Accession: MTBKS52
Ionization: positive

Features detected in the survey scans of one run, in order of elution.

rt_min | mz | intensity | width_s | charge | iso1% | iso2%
8.50 | 100.013 | 8.0e0 | 7 | - | - | -
8.51 | 112.019 | 3.9e1 | 11 | - | - | -
8.51 | 111.516 | 9.1e0 | 4 | - | - | -
8.52 | 113.012 | 9.1e0 | 5 | - | - | -
8.52 | 143.963 | 1.7e1 | 5 | - | - | -
8.53 | 139.990 | 1.7e1 | 5 | - | - | -
8.54 | 201.009 | 1.9e1 | 9 | - | - | -
8.54 | 169.978 | 1.4e1 | 8 | - | - | -
8.54 | 115.964 | 1.3e1 | 4 | - | - | -
8.54 | 153.981 | 9.5e0 | 5 | - | - | -
8.55 | 107.074 | 7.1e0 | 10 | - | - | -
8.57 | 158.000 | 1.2e1 | 4 | - | - | -
8.57 | 102.020 | 7.1e0 | 3 | - | - | -
8.57 | 100.511 | 1.8e1 | 28 | - | - | -
8.58 | 159.970 | 1.0e1 | 6 | - | - | -
8.59 | 275.894 | 7.1e0 | 4 | - | - | -
8.59 | 117.961 | 4.1e0 | 3 | - | - | -
8.60 | 155.003 | 2.9e1 | 4 | - | - | -
8.63 | 139.985 | 2.0e1 | 5 | - | - | -
8.63 | 101.011 | 4.1e0 | 4 | - | - | -
8.63 | 102.092 | 2.1e1 | 6 | - | - | -
8.64 | 100.011 | 6.2e0 | 8 | - | - | -
8.65 | 115.964 | 1.6e1 | 4 | - | - | -
8.68 | 199.992 | 5.1e0 | 4 | - | - | -
8.68 | 163.988 | 4.1e0 | 6 | - | - | -
8.70 | 101.070 | 7.3e0 | 4 | - | - | -
8.71 | 201.016 | 2.2e1 | 3 | - | - | -
8.71 | 236.939 | 7.1e0 | 3 | - | - | -
8.71 | 274.885 | 6.1e0 | 2 | - | - | -
8.72 | 141.001 | 1.0e1 | 8 | - | - | -
8.74 | 102.128 | 7.4e0 | 6 | - | - | -
8.74 | 100.960 | 4.1e0 | 4 | - | - | -
8.74 | 435.255 | 4.1e0 | 4 | - | - | -
8.76 | 114.018 | 5.1e0 | 4 | - | - | -
8.76 | 391.299 | 4.1e0 | 3 | - | - | -
8.77 | 102.093 | 2.1e1 | 4 | - | - | -
8.77 | 139.993 | 1.7e1 | 6 | - | - | -
8.77 | 156.971 | 8.9e0 | 5 | - | - | -
8.78 | 101.511 | 5.8e0 | 4 | - | - | -
8.79 | 184.988 | 1.7e1 | 5 | - | - | -
